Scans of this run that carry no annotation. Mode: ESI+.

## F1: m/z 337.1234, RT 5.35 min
strong (>30%): 108.0713 156.1155 168.0220 205.1402 228.0785 230.1640 243.0655 256.1150 265.2179 266.9940 271.1205 289.0153 334.1409 335.2184
medium (5-30%): 335.1229

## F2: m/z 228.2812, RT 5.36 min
strong (>30%): 105.0336 151.0387
medium (5-30%): 81.9990 95.0487 108.0196 123.0453 123.0806 135.0830 139.0585 146.9752 149.0619 151.1110 152.0450 181.9501 195.0976 202.9705 207.0554 209.1519 209.1979

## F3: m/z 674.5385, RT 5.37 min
strong (>30%): 199.1691 337.1041 365.1364
medium (5-30%): 117.0909 149.0582 163.0755 175.1335 227.1279 233.1737 282.2780 291.2160 300.2903 349.2542 384.2159 397.2184 415.2318 465.3463 470.2398 621.3260 639.3417 657.4784 658.4835

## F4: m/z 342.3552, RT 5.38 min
strong (>30%): 105.0334 149.0599 163.0752 267.0160 283.0272
medium (5-30%): 106.0366 120.1026 147.0789 150.0638 150.9821 164.9795 227.1263 265.0120 268.0157 269.0097 270.0105 281.0365 284.0337 285.0267 287.0201 289.0132 340.1125

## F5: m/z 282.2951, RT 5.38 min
strong (>30%): 105.0335 139.1195 149.1428 252.2679 262.0801 264.2699
medium (5-30%): 107.0898 109.0989 111.0806 128.1092 132.9746 135.0968 174.8418 215.2044 247.2415 263.2401 265.2518 265.2777 267.0133 267.2747

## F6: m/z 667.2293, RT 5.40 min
strong (>30%): 353.0775
medium (5-30%): 354.0804 355.0739
weak (<5%): 105.0708 117.0897 123.0365 149.0622 200.1367 206.1638 215.1199 227.1247 254.1208 315.1642 334.0864 337.1053 356.0854 373.9817 470.2571 488.2799 498.1925 561.4166 665.3650

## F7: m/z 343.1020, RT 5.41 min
strong (>30%): 105.0332 120.1000 149.0590 163.0750 265.0213
medium (5-30%): 102.0911 106.0379 118.0879 150.0639 150.9840 151.1135 164.0793 169.0880 171.1158 196.9766 238.9958 267.0188 285.0251 298.3116 319.6804 340.2780 341.0900

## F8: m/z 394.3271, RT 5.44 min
strong (>30%): 110.0708 156.0761
medium (5-30%): 111.0711 113.0971 121.1014 130.0836 149.0184 157.0812 159.0456 167.0314 195.1366 207.1099 213.1910 252.2355 279.2037 293.1605 303.1847 348.3041 350.3268 359.2618 374.2434 392.3258

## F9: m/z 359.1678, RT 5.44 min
strong (>30%): 105.0338 149.0604 163.0758
medium (5-30%): 97.0654 111.1163 125.0960 129.0561 150.0628 164.0773 167.1008 196.0569 213.1794 227.1189 230.1642 257.2364 257.2714 265.2116 271.1992 272.1299 322.3053 323.3166 324.2539

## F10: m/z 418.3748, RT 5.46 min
strong (>30%): 156.1739 260.2216 276.2166 304.2479
medium (5-30%): 102.0893 118.0856 119.0889 120.1014 183.1187 186.1849 187.1915 214.2172 216.1925 232.2269 262.2294 280.1613 288.2501 305.2551 372.3463 373.3502 376.1718 416.3368

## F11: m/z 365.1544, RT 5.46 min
strong (>30%): 95.0487 104.1071 133.0986 141.0916 143.0882 151.0818 183.1349 213.9668 218.1046 227.1638 235.1740 248.1725 283.2680 307.0743 323.1620 346.2121 347.2215 347.2524 363.1634 363.2118

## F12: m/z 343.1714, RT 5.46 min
strong (>30%): 105.0339 163.0759 173.1347 209.1118
medium (5-30%): 94.0647 98.9827 106.0411 113.0620 120.1078 121.0642 147.1212 157.0585 175.8213 195.0061 199.1395 217.0752 226.0654 267.9058 268.1141 289.1541 306.2735 323.1396

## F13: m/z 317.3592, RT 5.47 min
strong (>30%): 149.0588
medium (5-30%): 105.0337 110.0750 111.1163 122.1121 123.1159 137.1016 141.1616 151.0646 153.1636 161.1384 163.1467 165.1298 179.1440 226.2148 245.2271 253.2523 263.2372 281.2493 287.2806 298.3153 299.2570

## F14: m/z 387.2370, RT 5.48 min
strong (>30%): 191.1066 237.1474
medium (5-30%): 91.0535 117.0716 119.0830 128.0597 131.0496 135.0797 147.0784 148.0885 173.0972 174.0976 192.1095 199.1451 238.1513 282.2818 305.1081 323.1164 341.1275 359.1395 371.1918 385.3449

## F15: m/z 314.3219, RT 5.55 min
strong (>30%): 149.0604 296.2943
medium (5-30%): 91.0541 105.0329 119.0849 139.1476 142.9419 149.1346 161.0980 166.1280 183.1051 209.1577 219.1480 226.0520 241.1938 252.2732 266.2822 277.2152 295.2224 296.1019 297.2999 312.3259

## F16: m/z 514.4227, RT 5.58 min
strong (>30%): 371.2278 497.3677 498.3731
medium (5-30%): 133.0866 134.0866 160.1204 177.1091 215.2005 221.1417 239.1449 245.2314 259.2282 263.2379 264.2465 272.2019 303.2591 309.1889 310.2036 372.2329 405.7648 409.3181 453.3361

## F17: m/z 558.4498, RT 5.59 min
strong (>30%): 541.3928
medium (5-30%): 106.0635 133.0850 161.1182 167.1007 177.1093 215.1984 221.1393 234.1110 259.2270 284.0145 304.2482 371.2251 400.1973 409.3042 415.2575 515.2012 516.4984 531.2784 542.4017 543.4029 550.2843

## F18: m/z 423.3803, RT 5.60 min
strong (>30%): 320.2945
medium (5-30%): 156.0787 199.1701 321.2968 420.3225 421.3251
weak (<5%): 91.0503 95.0835 108.0465 110.0674 137.0891 137.1077 143.1131 210.1220 236.9179 262.1960 267.1725 271.0943 307.2169 389.7661 409.3141 415.0484

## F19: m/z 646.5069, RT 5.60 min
strong (>30%): 133.0836 135.1144 174.1616 177.1145 215.2026 221.1381 227.1295 239.1817 256.1640 318.2068 337.1053 376.1185 415.2299 416.2394 425.2503 443.2589 503.3131 595.3464 613.3580 614.3653 629.4495 630.4583

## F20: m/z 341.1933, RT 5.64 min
strong (>30%): 163.0749 191.1070 325.1451
medium (5-30%): 105.0339 105.0697 107.0491 117.0660 133.0642 135.0822 145.0663 161.0946 173.0948 174.0992 192.1101 293.1546 305.1539 317.1808 325.2640 326.1445 339.1096
weak (<5%): 131.0496 339.2521

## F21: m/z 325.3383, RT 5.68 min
strong (>30%): 111.0911 267.2708 281.2953 285.2794 286.2813 303.2914
medium (5-30%): 95.0855 97.0756 98.0787 126.1098 137.0775 139.1218 141.0985 149.1015 155.1185 183.1466 223.2166 233.0900 236.0680 263.2724 305.2964 315.6867

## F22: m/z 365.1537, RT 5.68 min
strong (>30%): 136.1132 149.1161 163.0774 185.0797 189.0552 209.1232 230.2033 243.0965 267.1609 267.2714 305.1227 345.2766 363.1630 363.2239

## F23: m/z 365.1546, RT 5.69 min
strong (>30%): 120.1014 133.0824 139.0749 150.9840 151.0133 155.0616 181.1278 209.1203 236.0711 244.0832 255.2249 256.8601 267.1414 277.2172 280.1046 287.2368 305.2513 310.6871 345.1598 349.2483 354.6865 363.2174

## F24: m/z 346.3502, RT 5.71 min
strong (>30%): 105.0361 149.0573 163.0763 310.3120 328.3214 344.3503
medium (5-30%): 96.0963 119.0475 120.0547 120.1036 150.0608 150.1010 163.0368 164.0819 192.0963 207.1785 293.2489 295.2542 307.2554 308.2110 311.3163 329.3222

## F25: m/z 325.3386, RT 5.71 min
strong (>30%): 111.0939 141.1024 153.0972 155.1161 156.1429 227.1278 239.2134 267.2662 281.2956 285.2777 286.2783 296.2933 303.2882 310.3137 316.6731
medium (5-30%): 113.1013 141.1246 167.1460 207.1842 243.2112 249.1254 319.6591

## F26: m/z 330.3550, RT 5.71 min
strong (>30%): 105.0336 149.0590 163.0755
medium (5-30%): 91.0541 119.0482 123.0829 150.0616 163.1079 237.2257 261.2151 271.0257 274.2428 282.2783 298.2888 328.3352

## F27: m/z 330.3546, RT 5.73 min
strong (>30%): 149.0598
medium (5-30%): 95.0855 101.9518 105.0327 105.0708 106.0407 119.0476 133.1030 149.0942 151.0402 163.0776 164.0749 169.1191 177.1232 180.0671 205.0890 233.1082 251.0401 255.1170 279.2269 289.9217 328.2218

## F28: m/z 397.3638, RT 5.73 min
strong (>30%): 105.0687 116.0722 119.0925 129.0516 133.0976 145.0629 177.0915 195.1226 209.1089 209.1491 252.8705 295.2316 296.2957 328.2146 329.0833 334.3192 334.6536 335.3281 367.6838 379.3098 380.3170 395.1405

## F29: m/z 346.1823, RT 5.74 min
strong (>30%): 344.3520
medium (5-30%): 119.0493 149.0604 163.0739
weak (<5%): 105.0339 105.0737 106.0471 120.1014 130.8829 135.0784 158.1342 159.0154 164.0811 179.1026 210.1913 243.1399 274.2230 277.2143 307.2553 310.3079 311.3147 328.3170

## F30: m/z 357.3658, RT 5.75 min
strong (>30%): 163.0760 296.2947 297.2987
medium (5-30%): 98.9648 105.0331 121.0991 126.1031 129.0696 131.0877 164.0614 171.1132 216.1982 219.0804 236.2422 237.2180 244.1112 251.7998 298.3011 316.1744 318.2139 327.6853 355.1679

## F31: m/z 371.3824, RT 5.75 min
strong (>30%): 282.2795 308.2987 310.3085 326.3011 351.2480 369.3501
medium (5-30%): 101.0562 116.1086 119.0860 139.1101 143.1060 145.0461 147.1175 163.0723 175.1496 187.0758 189.1290 282.7394 305.1783 311.3056 312.3278 317.1827

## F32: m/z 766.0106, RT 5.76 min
strong (>30%): 227.2007 763.4935 763.9937
medium (5-30%): 95.0855 133.0839 199.1001 227.1247 228.2015 239.1418 239.1664 261.1379 365.1352 375.1872 399.2950 453.3051 455.2904 525.3047 709.2588 757.9718 762.5077 763.4177 764.4858

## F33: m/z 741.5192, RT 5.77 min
strong (>30%): 227.2016 228.2019 421.3396
medium (5-30%): 133.0849 177.1090 283.1735 296.2961 305.1559 318.2825 349.1865 350.1816 422.3397 525.2887 565.2897 570.3317 721.9487 723.4398 732.9611 733.4717 733.9748 735.4485 738.4753

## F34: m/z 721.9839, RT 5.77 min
strong (>30%): 227.2009 719.4650 719.9666
medium (5-30%): 132.0775 133.0860 177.1073 228.2061 327.2016 349.1829 375.1939 437.2384 463.2445 481.2598 700.3127 710.9499 711.4611 713.4313 713.9324 715.4388 720.2866 720.3979 720.4691

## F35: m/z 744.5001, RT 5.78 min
strong (>30%): 227.2004 741.4810 741.9766
medium (5-30%): 145.0989 228.2044 296.2953 305.1558 344.3446 355.2222 415.2431 421.3403 422.3445 481.2589 482.2582 726.4429 732.9701 733.9706 735.4415 736.4441 742.4801 742.5664 742.9923

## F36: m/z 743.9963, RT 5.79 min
strong (>30%): 227.2000 741.4831 741.9774
medium (5-30%): 133.0847 183.1736 199.0955 228.2060 229.2050 239.1459 393.2159 415.2531 420.2248 421.3388 437.2449 649.4373 652.3742 732.9695 733.4794 735.4344 735.9338 740.9850 742.4852

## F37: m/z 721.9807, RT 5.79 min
strong (>30%): 227.2001 719.4689 719.9686 720.4728
medium (5-30%): 133.0854 177.1152 178.1116 228.2031 261.1316 287.1433 331.1747 349.1873 365.1340 437.2322 443.3004 697.3641 710.9520 711.4447 713.4227 713.9292 718.4371 718.9887

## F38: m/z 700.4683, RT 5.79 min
strong (>30%): 227.2005 697.4543 697.9515
medium (5-30%): 133.0865 195.1217 228.2037 261.1280 437.2379 481.2573 482.2522 525.2935 589.0764 658.3801 678.0477 688.9396 689.4504 689.9304 691.4147 691.9218 698.4548 698.5383 698.9623

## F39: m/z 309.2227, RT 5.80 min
strong (>30%): 153.0907 245.1889 291.1944 292.1984
medium (5-30%): 105.0352 109.1010 113.0928 123.0453 127.1119 151.1127 163.0780 163.1129 165.0890 171.1008 177.1253 193.1180 246.1903 247.2071 263.1997 289.1491 293.2046 307.0935

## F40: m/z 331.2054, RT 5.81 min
strong (>30%): 289.1549
medium (5-30%): 105.0334 149.0614 150.0620 151.0670 151.1526 161.0905 173.1189 278.2244 290.1585 307.1632 308.1865
weak (<5%): 168.1483 209.1203 222.1011 226.0742 227.0738 231.1846 234.0963 295.2130 297.2491 329.2744

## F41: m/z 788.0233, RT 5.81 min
strong (>30%): 227.2010 786.0118
medium (5-30%): 133.0895 228.2037 249.1442 283.1729 287.1487 327.2014 375.1989 393.2106 419.2309 481.2581 525.2910 741.3779 746.4274 746.9301 777.4827 779.4674 785.0402 785.5037 786.3804 786.5138

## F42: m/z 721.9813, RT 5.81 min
strong (>30%): 227.2010 719.4667 719.9656
medium (5-30%): 133.0857 177.1165 179.0680 228.2028 229.2029 243.1182 327.1920 331.1747 419.2338 437.2384 496.2721 677.8405 697.3597 711.4696 711.9404 713.4282 713.9266 718.9932 720.4705

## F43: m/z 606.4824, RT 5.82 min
strong (>30%): 227.1994 337.1028 597.9377 598.4394 604.7156
medium (5-30%): 133.0875 228.2138 338.1081 374.3239 388.3475 402.3535 416.3753 432.3653 496.8011 589.3851 592.3771 592.8605 599.3709 600.8936 603.4162 603.8709 604.3679

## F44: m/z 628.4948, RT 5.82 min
strong (>30%): 177.1114 227.1991 316.2820 340.3593 365.1365 388.3453 519.3106 619.9597 620.4529 620.9625 622.8941 626.3650
medium (5-30%): 135.0853 137.0612 333.7049 353.1566 365.2251 374.3278 606.9626 623.4030 623.5040 626.4163

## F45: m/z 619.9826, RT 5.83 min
strong (>30%): 227.2003 337.1003 586.9192 613.7179 618.0630 618.3992
medium (5-30%): 213.1183 221.1392 292.2147 296.3381 314.2189 374.3288 380.2681 402.3668 532.1998 587.9213 591.3221 603.9540 609.9099 612.3945 615.6978 617.4118

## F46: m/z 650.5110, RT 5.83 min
strong (>30%): 133.0858 227.1996 337.1034
medium (5-30%): 214.1150 228.2051 330.2906 338.0977 360.3198 378.2306 388.3447 416.3710 457.3523 481.2368 516.4668 641.9608 642.4612 643.0677 644.9069 647.4143 647.7511 647.8934 648.3903

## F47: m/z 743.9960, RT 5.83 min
strong (>30%): 227.2005 741.4810 741.9817 742.4746
medium (5-30%): 113.0599 133.0851 155.0665 177.1095 189.1126 221.1384 228.2050 305.1580 331.1783 437.2320 556.2654 587.4203 707.4369 724.9498 732.9658 735.9313 736.4468 742.4087

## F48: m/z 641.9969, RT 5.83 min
strong (>30%): 125.0982 227.2016 341.3644 388.3544 597.9301 608.9193 638.3930 638.5193 639.3499 639.4246 640.4536
medium (5-30%): 109.0989 123.1203 177.0862 262.1863 265.1664 282.1246 331.1783 357.2183 401.2639 636.4061 640.2465

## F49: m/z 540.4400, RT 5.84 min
strong (>30%): 531.8962 532.3989
medium (5-30%): 227.2012 289.6796 296.3302 340.3603 402.3616 403.3582 416.3745 429.7609 447.3899 505.3491 532.9005 533.3962
weak (<5%): 336.2391 341.3652 360.3133 377.2877 505.9660 509.9983 538.3934 538.6726

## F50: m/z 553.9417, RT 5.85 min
strong (>30%): 133.0858 179.1079 227.1337 227.2016 228.2001 233.0695 268.2473 296.3258 297.3333 303.2398 329.1949 341.3613 347.2903 372.3609 377.8286 391.8138 428.4061 460.4016 504.4266 551.3300 551.3810 552.3525

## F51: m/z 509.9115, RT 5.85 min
strong (>30%): 133.0863 160.1321 282.3216 296.3297 297.3391 340.3626 368.8070 372.3403 374.3289 380.2650 390.8190 402.3511 403.3608 412.8223 417.3604 432.3625 434.8299 476.3860 485.8152 507.2931 507.8523 508.3341

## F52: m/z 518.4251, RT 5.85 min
strong (>30%): 509.8857 510.3859
medium (5-30%): 227.2001 228.2054 292.2079 296.3300 337.2517 340.3569 372.3500 374.3277 402.3618 416.3759 417.3746 428.4091 430.3764 459.2459 472.4454 510.8872 510.9837 511.3864 516.6577
weak (<5%): 373.3552

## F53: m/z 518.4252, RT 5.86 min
strong (>30%): 509.8840 510.3860
medium (5-30%): 133.0837 183.1697 227.2026 280.7405 296.3316 340.3576 402.3580 412.8319 416.3741 510.8919 510.9841 511.9855 516.8807
weak (<5%): 347.2876 380.2638 388.3432 460.3962 511.3895 512.3431 516.3635

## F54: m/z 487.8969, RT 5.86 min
strong (>30%): 111.0471 116.1070 159.1157 161.0980 177.1123 183.0971 202.1555 219.1392 290.2570 307.1786 334.2848 340.3551 346.7901 348.2310 360.3098 373.3476 416.3620 428.3619 483.2714 483.7873 484.8228 486.3385

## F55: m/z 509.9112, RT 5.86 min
strong (>30%): 115.0847 163.1155 167.0159 177.1100 184.0784 192.0852 211.1146 227.2028 255.1423 280.7405 296.3278 330.2961 369.3134 388.3495 485.8132 487.8626 489.1208 490.3601 506.8610 507.2977 507.3457 508.3375

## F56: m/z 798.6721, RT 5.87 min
strong (>30%): 227.1301 227.2010 248.1852 282.3140 292.2134 296.3295 297.3294 380.2658 518.3230 796.4644
medium (5-30%): 144.1162 175.1005 228.2063 366.2517 425.2870 488.4279 542.6205 556.3687 572.3755 574.3864 617.3911 796.5658

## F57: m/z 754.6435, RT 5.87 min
strong (>30%): 116.1091 227.2013 228.2061 248.1859 292.2111 296.3320
medium (5-30%): 119.0556 131.0649 137.0938 146.1160 160.1334 204.1562 250.1526 282.3174 297.3333 336.2428 380.2654 445.2563 445.4031 513.2729 530.3567 724.4400

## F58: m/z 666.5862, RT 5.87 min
strong (>30%): 133.0870 221.1321 227.2001 296.3272
medium (5-30%): 96.0904 116.1089 132.0980 177.1047 190.1540 249.1568 251.1598 263.1401 273.2493 292.2059 297.3366 309.1925 312.1690 437.2005 444.4075 560.6396 566.6578 619.4033

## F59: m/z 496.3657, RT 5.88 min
strong (>30%): 104.1063 124.9995 166.0947 177.1094 184.0716 478.3232 487.8620 488.3726
medium (5-30%): 133.0872 178.1168 183.1777 206.1295 209.1548 211.1319 227.2012 261.1145 280.7437 302.7637 325.7805 378.3079 393.2081 429.7620

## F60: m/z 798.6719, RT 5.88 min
strong (>30%): 89.0598 116.1150 142.0827 184.0614 227.2016 263.1742 282.3188 292.2172 296.3303 318.2422 328.3174 333.2111 336.2388 337.2357 370.3694 399.1082 479.1150 504.0895 574.3669 685.0388 795.5450 796.5430

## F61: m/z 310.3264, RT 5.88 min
strong (>30%): 95.0855 107.0835 123.1203 135.0402 151.0959 152.1024 166.0819 197.1579 207.2114 228.8057 247.2054 254.2435 264.2410 265.1563 280.2939 292.3082 293.2155 294.2642 299.1992
medium (5-30%): 291.2011

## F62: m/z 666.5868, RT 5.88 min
strong (>30%): 116.1065 133.0846 163.0317 195.1003 221.1155 227.2014 228.1997 239.1602 265.1563 274.7136 287.1626 296.3305 300.2249 310.3086 344.2540 357.2070 488.3896 518.4068 570.3124 646.4232 652.4552 655.0528

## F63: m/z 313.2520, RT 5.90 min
strong (>30%): 149.0589 311.3067
medium (5-30%): 103.0528 105.0329 105.0728 109.1030 117.0918 119.0881 120.0882 121.1013 125.0604 141.1316 149.0223 153.1537 155.1482 157.1605 171.1019 174.0348 180.1057 207.2119 251.2416 311.1637

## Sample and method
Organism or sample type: Homo sapiens
Mass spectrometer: maXis
Material: skin swab
Title: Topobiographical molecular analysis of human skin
